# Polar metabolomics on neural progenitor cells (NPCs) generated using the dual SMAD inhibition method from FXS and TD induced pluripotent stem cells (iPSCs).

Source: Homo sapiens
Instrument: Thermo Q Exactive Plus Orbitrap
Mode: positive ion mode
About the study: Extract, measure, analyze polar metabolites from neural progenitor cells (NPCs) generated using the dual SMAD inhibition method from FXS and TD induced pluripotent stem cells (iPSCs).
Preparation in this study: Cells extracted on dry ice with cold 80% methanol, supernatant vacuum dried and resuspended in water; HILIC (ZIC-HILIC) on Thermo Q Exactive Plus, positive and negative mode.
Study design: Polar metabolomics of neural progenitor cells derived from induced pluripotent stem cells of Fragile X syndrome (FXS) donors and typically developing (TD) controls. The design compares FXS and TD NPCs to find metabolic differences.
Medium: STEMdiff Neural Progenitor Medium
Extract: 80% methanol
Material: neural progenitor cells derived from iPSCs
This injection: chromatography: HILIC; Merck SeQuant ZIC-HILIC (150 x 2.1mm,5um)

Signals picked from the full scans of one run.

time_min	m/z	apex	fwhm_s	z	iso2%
7.94	283.110	4.1e5	11	-	-
7.94	125.000	3.1e5	7	-	-
7.94	111.075	2.6e5	18	-	-
7.94	132.447	2.4e5	11	-	-
7.94	125.038	2.4e5	24	-	-
7.94	318.129	1.9e5	16	-	-
7.94	97.992	1.7e5	24	-	-
7.96	132.097	6.5e5	7	-	-
7.96	129.061	6.4e5	7	-	-
7.96	131.343	6.1e5	10	-	-
7.96	222.035	4.6e5	11	-	-
7.96	131.082	4.3e5	11	-	-
7.96	194.077	3.6e5	8	-	-
7.96	361.087	3.4e5	13	-	-
7.96	151.096	3.0e5	18	-	-
7.96	479.138	2.5e5	7	-	-
7.96	445.162	2.3e5	16	-	-
7.96	430.229	2.3e5	11	-	-
7.96	115.050	2.2e5	16	-	-
7.96	206.147	2.1e5	87	-	-
7.96	124.041	2.0e5	10	-	-
7.96	206.048	1.7e5	7	-	-
7.99	446.159	6.6e5	11	-	-
7.99	259.107	5.8e5	14	-	-
7.99	134.077	3.1e5	10	-	-
7.99	306.061	2.4e5	16	-	-
7.99	145.097	2.0e5	14	-	-
7.99	468.140	1.8e5	8	-	-
7.99	317.193	1.3e5	7	-	-
8.01	200.053	6.7e5	7	-	-
8.01	106.087	6.3e5	16	-	-
8.01	380.103	4.1e5	10	-	-
8.01	250.086	2.1e5	11	-	-
8.01	273.108	2.0e5	8	-	-
8.01	93.045	1.9e5	20	-	-
8.03	370.052	5.9e5	10	-	-
8.03	291.118	5.8e5	11	-	-
8.03	340.153	4.8e5	11	-	-
8.03	142.050	3.5e5	8	-	-
8.03	365.105	2.8e5	24	-	-
8.03	128.071	2.7e5	165	-	-
8.03	399.098	2.7e5	7	-	-
8.03	165.051	2.4e5	24	-	-
8.03	258.071	1.9e5	8	-	-
8.03	91.029	1.3e5	6	-	-
8.06	122.071	3.8e5	55	-	-
8.06	189.087	2.5e5	11	-	-
8.06	426.047	1.8e5	8	-	-
8.08	218.150	6.7e5	10	-	-
8.08	107.061	3.7e5	18	-	-
8.08	217.129	3.6e5	13	-	-
8.08	98.097	2.5e5	48	-	-
8.10	113.071	3.0e5	7	-	-
8.10	302.134	1.8e5	10	-	-
8.10	100.051	1.8e5	11	-	-
8.10	240.180	1.6e5	20	-	-
8.13	220.081	4.4e5	18	-	-
8.13	289.187	3.0e5	6	-	-
8.15	278.065	6.9e5	15	-	-
8.15	293.145	3.0e5	14	-	-
8.15	228.232	2.9e5	109	-	-
8.15	88.112	2.6e5	59	-	-
8.17	144.982	6.2e5	31	-	-
8.17	73.790	6.1e5	11	-	-
8.17	367.149	2.9e5	11	-	-
8.20	542.068	6.4e5	11	-	-
8.20	80.050	5.5e5	17	-	-
8.20	85.042	5.3e5	11	-	-
8.20	156.065	5.2e5	11	-	-
8.20	107.049	4.9e5	31	-	-
8.20	294.061	4.2e5	14	-	-
8.20	345.212	3.3e5	13	-	-
8.20	100.076	3.2e5	194	-	-
8.20	242.175	3.2e5	30	-	-
8.20	85.052	2.8e5	10	-	-
8.20	564.050	2.6e5	15	-	-
8.20	91.055	2.2e5	25	-	-
8.22	146.213	7.1e5	13	-	-
8.22	126.022	6.9e5	13	-	-
8.22	315.114	6.1e5	15	-	-
8.22	112.023	6.0e5	10	-	-
8.22	130.774	5.5e5	14	-	-
8.22	129.332	5.0e5	13	-	-
8.22	129.139	2.8e5	27	-	-
8.22	79.042	2.6e5	15	-	-
8.22	75.031	2.0e5	10	-	-
8.24	112.040	7.1e5	13	-	-
8.24	114.092	6.2e5	142	-	-
8.24	125.071	4.4e5	61	-	-
8.24	687.100	3.5e5	20	-	-
8.24	172.133	2.2e5	7	-	-
8.27	95.013	3.2e5	13	-	-
8.27	84.049	3.0e5	10	-	-
8.27	149.077	2.7e5	14	-	-
8.27	163.133	2.3e5	23	-	-
8.27	304.161	1.8e5	11	-	-
8.29	147.090	6.6e5	10	-	-
8.29	84.047	5.1e5	15	-	-
8.29	272.171	4.3e5	35	-	-
8.29	225.054	3.7e5	17	-	-
